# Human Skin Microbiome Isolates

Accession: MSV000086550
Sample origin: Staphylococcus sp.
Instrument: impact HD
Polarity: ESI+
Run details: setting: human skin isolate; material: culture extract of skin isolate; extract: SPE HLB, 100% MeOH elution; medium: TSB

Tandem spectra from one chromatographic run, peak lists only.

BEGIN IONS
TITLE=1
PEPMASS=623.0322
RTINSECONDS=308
269.923 4
274.918 4
287.934 6
289.929 9
290.914 5
291.926 5
311.935 4
329.946 5
331.943 13
333.938 4
351.950 10
353.946 6
373.956 5
393.964 25
395.960 5
413.970 15
415.967 15
455.982 21
457.978 6
475.990 24
477.984 41
478.986 5
540.004 100
541.005 8
558.015 37
623.032 88
END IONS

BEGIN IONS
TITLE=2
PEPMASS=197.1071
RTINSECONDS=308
70.026 33
72.042 15
92.987 6
98.026 43
124.082 78
126.048 7
137.042 5
141.111 17
149.079 6
153.040 15
154.048 100
155.052 11
169.109 39
180.077 6
197.107 23
END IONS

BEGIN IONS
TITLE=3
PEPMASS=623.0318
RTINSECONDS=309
269.922 5
287.934 5
289.929 8
290.914 4
291.925 4
309.939 4
311.937 4
329.947 5
331.942 12
333.939 4
351.950 10
353.946 5
373.955 4
393.963 26
395.957 5
413.970 15
415.966 13
455.982 22
457.979 6
475.989 24
477.984 37
478.980 4
540.004 100
541.006 9
558.014 31
623.031 81
END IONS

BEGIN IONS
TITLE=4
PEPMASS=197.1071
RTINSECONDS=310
70.026 41
72.042 14
92.986 7
98.027 46
100.041 7
109.045 5
124.081 46
124.990 6
126.048 6
136.070 6
137.044 10
141.111 5
152.082 8
153.042 15
154.047 100
155.050 7
169.110 24
197.106 33
END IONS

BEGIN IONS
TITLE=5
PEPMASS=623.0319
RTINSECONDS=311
125.963 4
269.922 5
287.933 5
289.930 8
290.914 4
291.925 5
311.935 4
329.947 4
331.943 13
351.950 9
353.945 4
373.955 4
393.963 22
395.961 4
413.970 14
415.966 15
455.982 21
457.978 7
475.989 26
477.985 38
478.980 4
540.004 100
541.006 10
558.015 33
623.032 86
END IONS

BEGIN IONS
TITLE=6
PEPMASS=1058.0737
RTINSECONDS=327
86.061 23
120.050 30
185.069 12
261.130 100
262.130 13
289.071 29
314.136 27
332.147 16
374.220 25
403.121 85
475.274 13
488.211 21
516.209 60
517.210 19
576.326 16
577.331 11
639.832 15
663.283 25
696.372 19
769.904 17
770.407 15
777.320 13
852.950 23
853.449 27
853.937 11
861.954 15
862.456 21
862.961 10
890.412 40
891.419 17
918.496 28
918.998 21
919.498 12
920.000 12
964.577 13
1037.481 14
END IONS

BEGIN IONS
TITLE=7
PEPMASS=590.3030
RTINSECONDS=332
110.039 2
164.102 2
187.006 3
244.068 3
311.281 100
312.286 37
313.290 5
510.343 5
511.352 3
547.286 11
END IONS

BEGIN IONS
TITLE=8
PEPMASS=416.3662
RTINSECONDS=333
71.048 3
95.050 4
283.250 55
284.251 13
285.253 3
297.265 100
298.267 27
299.277 5
416.368 11
END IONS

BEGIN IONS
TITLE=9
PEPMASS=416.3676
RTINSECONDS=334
119.054 4
283.248 90
284.252 16
297.265 100
298.267 19
299.271 5
416.365 12
END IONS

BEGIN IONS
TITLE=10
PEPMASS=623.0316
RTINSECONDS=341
269.921 5
289.930 6
290.915 4
291.926 6
329.947 4
331.943 12
333.937 5
351.951 9
353.948 4
373.957 4
393.963 23
395.958 4
413.970 14
415.965 12
455.982 20
457.980 6
475.989 22
477.984 41
478.985 4
540.004 100
541.004 9
558.015 32
623.031 91
END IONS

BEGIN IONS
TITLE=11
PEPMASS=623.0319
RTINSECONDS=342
125.962 4
269.923 4
289.930 7
291.925 4
329.947 5
331.943 12
333.939 5
351.950 8
353.946 5
373.956 4
393.963 21
395.958 4
413.970 11
415.965 14
455.981 21
457.977 7
475.988 23
477.985 40
478.978 5
540.003 100
541.007 11
558.014 33
620.443 5
623.031 99
END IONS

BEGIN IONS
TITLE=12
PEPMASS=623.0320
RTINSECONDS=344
125.963 4
269.922 4
287.934 4
289.929 6
290.914 5
329.946 5
331.943 13
351.950 9
353.948 4
393.963 21
395.958 5
413.969 15
415.966 14
455.983 20
457.980 6
475.989 23
477.985 35
478.981 4
540.004 100
541.007 11
558.016 31
623.032 86
END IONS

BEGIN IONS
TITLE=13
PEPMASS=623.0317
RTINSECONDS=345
269.921 4
287.935 4
289.929 7
331.943 10
333.940 4
351.949 8
353.945 5
393.963 20
395.958 4
413.970 14
415.965 11
455.982 19
457.979 6
475.990 23
477.985 42
540.004 100
541.007 9
558.014 36
559.018 4
623.032 97
END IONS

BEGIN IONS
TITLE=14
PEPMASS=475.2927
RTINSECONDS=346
251.030 100
252.034 19
299.051 3
307.096 98
308.098 13
309.097 2
312.283 2
325.109 2
363.163 75
364.164 19
365.170 3
381.173 2
419.232 3
END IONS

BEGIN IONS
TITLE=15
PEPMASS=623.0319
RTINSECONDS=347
125.962 5
287.934 4
289.930 6
291.925 4
331.942 12
351.951 8
353.946 7
373.957 4
393.963 23
395.959 5
413.970 16
415.965 13
455.982 23
457.980 5
475.990 21
477.984 37
540.004 97
541.006 9
558.015 35
623.032 100
END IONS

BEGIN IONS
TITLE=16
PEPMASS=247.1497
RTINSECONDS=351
98.024 13
103.021 7
120.051 29
124.058 100
125.057 7
148.061 22
154.047 18
165.094 6
172.089 18
END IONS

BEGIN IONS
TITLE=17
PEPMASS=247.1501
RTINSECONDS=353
70.027 6
83.025 10
98.026 13
107.028 7
120.050 30
124.057 100
125.041 7
125.061 6
148.059 30
154.047 22
165.089 5
END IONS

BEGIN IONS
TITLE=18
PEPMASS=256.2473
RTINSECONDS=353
88.040 11
102.058 13
116.076 8
130.973 5
158.128 7
172.146 5
200.180 4
256.247 100
END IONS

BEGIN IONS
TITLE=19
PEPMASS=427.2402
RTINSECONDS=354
167.080 5
184.002 2
297.267 2
301.127 4
311.283 100
312.282 18
315.109 5
427.241 18
END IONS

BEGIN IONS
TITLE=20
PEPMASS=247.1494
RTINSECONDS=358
83.026 8
98.026 9
103.020 5
107.029 12
120.050 16
124.057 100
125.043 5
125.057 7
148.061 24
154.047 24
172.086 5
END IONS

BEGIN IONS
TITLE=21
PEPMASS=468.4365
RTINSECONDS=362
81.033 7
102.058 12
123.087 8
311.283 69
312.287 14
328.308 18
368.343 100
369.348 29
468.434 51
END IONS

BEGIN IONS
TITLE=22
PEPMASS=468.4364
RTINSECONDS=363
84.044 5
102.058 20
123.086 9
311.283 76
312.286 27
328.310 25
368.344 100
369.347 29
412.374 6
468.439 57
END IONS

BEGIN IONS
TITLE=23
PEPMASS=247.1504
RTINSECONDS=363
98.027 9
103.022 11
107.028 20
120.051 13
124.057 100
125.042 5
126.051 5
148.060 32
154.046 10
165.087 6
181.073 4
189.094 4
END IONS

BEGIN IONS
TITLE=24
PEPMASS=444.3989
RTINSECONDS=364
87.010 2
95.051 3
311.241 2
311.281 100
312.285 29
313.291 4
325.301 12
326.300 5
444.397 8
END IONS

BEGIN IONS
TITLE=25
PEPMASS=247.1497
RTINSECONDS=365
98.026 8
107.028 5
111.995 4
120.050 23
124.057 100
125.060 4
148.061 24
153.039 6
154.048 12
165.088 11
END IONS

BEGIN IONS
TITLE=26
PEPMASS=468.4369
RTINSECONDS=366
85.028 5
102.058 8
311.284 50
312.285 13
328.308 14
368.344 100
369.347 46
370.350 7
468.439 31
END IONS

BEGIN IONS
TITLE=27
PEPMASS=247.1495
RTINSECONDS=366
83.024 7
98.026 7
107.030 5
120.050 18
124.057 100
125.060 9
148.060 23
154.047 17
165.089 7
172.092 5
189.090 5
END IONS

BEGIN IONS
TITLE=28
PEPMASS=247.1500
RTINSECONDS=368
83.025 3
98.027 3
103.021 5
107.027 11
120.051 19
124.057 100
148.060 30
154.047 18
165.088 8
245.113 5
END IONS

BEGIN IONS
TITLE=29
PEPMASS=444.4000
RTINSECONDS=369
97.064 5
311.282 100
312.285 37
444.399 10
END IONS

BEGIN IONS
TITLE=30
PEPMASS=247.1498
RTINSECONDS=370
70.026 5
80.014 4
98.028 7
103.020 5
120.050 21
124.057 100
125.060 4
148.059 18
154.048 30
165.090 9
END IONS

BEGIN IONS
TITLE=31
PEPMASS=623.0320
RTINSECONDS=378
125.962 4
269.921 4
287.933 5
289.931 7
290.913 3
291.924 4
311.934 3
329.947 5
331.943 12
333.938 4
351.950 8
353.946 5
373.956 4
393.963 24
395.958 4
413.970 17
415.966 14
455.983 20
457.977 7
475.989 21
477.985 38
478.983 4
540.004 100
541.008 10
558.015 30
623.032 85
END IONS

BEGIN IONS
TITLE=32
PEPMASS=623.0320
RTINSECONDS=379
125.961 4
269.922 5
274.916 4
287.933 4
289.931 5
290.915 4
291.926 5
329.946 5
331.943 14
333.938 4
351.950 9
353.947 4
393.964 21
395.959 4
413.970 16
415.966 12
455.982 19
457.980 7
475.990 23
477.984 41
478.980 4
540.004 100
541.006 11
558.014 35
623.031 83
END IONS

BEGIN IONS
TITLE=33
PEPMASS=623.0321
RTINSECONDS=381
125.961 5
269.923 5
287.932 4
289.931 8
290.915 4
291.926 4
329.947 4
331.942 13
333.937 5
351.951 11
352.933 4
353.945 5
373.956 5
391.966 4
393.963 25
395.958 6
413.969 18
415.965 13
455.983 21
457.978 6
475.989 24
477.985 41
478.975 4
540.004 100
541.007 10
558.016 34
559.019 4
623.031 89
END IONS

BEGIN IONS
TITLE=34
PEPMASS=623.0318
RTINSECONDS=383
125.962 4
269.921 5
287.932 5
289.929 7
290.914 5
291.925 4
309.940 4
311.936 4
329.946 5
331.943 14
333.940 5
349.954 4
351.950 10
352.936 4
353.946 5
373.956 4
393.962 24
395.957 5
413.970 17
415.966 14
416.950 3
455.984 21
457.978 6
475.989 24
477.985 41
478.981 5
540.004 100
541.006 11
558.015 34
559.017 4
623.032 81
END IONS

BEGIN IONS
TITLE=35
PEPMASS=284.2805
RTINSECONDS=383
69.032 2
86.022 2
88.040 11
97.030 3
102.058 11
116.075 4
240.250 2
284.280 100
END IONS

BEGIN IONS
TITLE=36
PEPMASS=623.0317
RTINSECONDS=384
125.962 4
269.921 5
287.935 5
289.930 9
290.912 4
291.924 4
311.935 4
329.947 5
331.942 12
333.937 5
349.955 4
351.950 11
352.933 4
353.946 4
393.963 24
395.959 4
413.970 14
415.966 14
455.982 17
457.979 8
475.990 22
477.985 41
478.981 5
540.003 100
541.008 10
558.015 33
623.031 94
END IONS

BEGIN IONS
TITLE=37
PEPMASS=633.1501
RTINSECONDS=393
194.985 4
223.045 6
224.046 6
225.022 3
225.046 6
227.024 4
281.041 2
282.038 2
283.029 2
284.995 8
285.998 4
286.992 5
287.996 2
299.048 10
300.050 4
301.045 6
303.049 2
355.061 8
356.063 9
357.057 14
358.059 8
361.018 4
373.090 3
631.511 2
633.151 100
END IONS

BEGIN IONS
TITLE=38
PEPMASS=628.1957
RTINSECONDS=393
73.008 7
91.025 4
149.016 6
167.031 8
207.010 5
223.044 52
224.045 10
225.025 32
227.023 5
266.986 14
268.959 5
281.036 16
282.036 6
284.996 36
285.997 12
286.995 5
297.068 6
299.049 38
300.049 15
301.048 7
303.010 4
341.008 9
355.060 100
356.061 35
357.058 18
358.058 6
359.015 25
360.018 11
371.092 16
372.094 7
373.077 5
429.086 7
430.085 9
431.083 4
446.116 4
625.033 9
END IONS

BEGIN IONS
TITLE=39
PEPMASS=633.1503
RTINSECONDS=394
73.008 3
91.020 2
208.012 2
209.011 2
223.047 12
224.046 6
225.029 7
226.025 3
227.023 4
266.982 3
267.982 2
268.986 2
281.037 2
282.043 2
283.031 5
284.996 9
285.998 5
286.991 12
287.995 3
299.052 9
300.051 7
301.046 13
302.047 4
305.009 2
342.008 3
355.061 21
356.062 13
357.059 32
358.055 5
359.016 4
360.022 5
361.022 4
371.091 2
373.095 3
431.072 2
633.151 100
END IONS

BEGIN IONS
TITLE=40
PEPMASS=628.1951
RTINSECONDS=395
73.009 12
91.021 6
149.019 7
167.031 7
207.012 6
223.045 58
224.044 12
225.025 18
226.024 6
266.987 13
268.965 5
281.038 10
282.035 4
284.996 52
285.996 15
297.070 5
299.049 55
300.048 17
301.049 10
303.006 6
341.010 7
355.060 100
356.060 49
357.057 20
358.061 6
359.018 20
359.055 4
360.021 9
361.016 5
371.091 21
372.094 8
373.081 7
374.079 4
429.084 10
430.083 5
625.035 9
END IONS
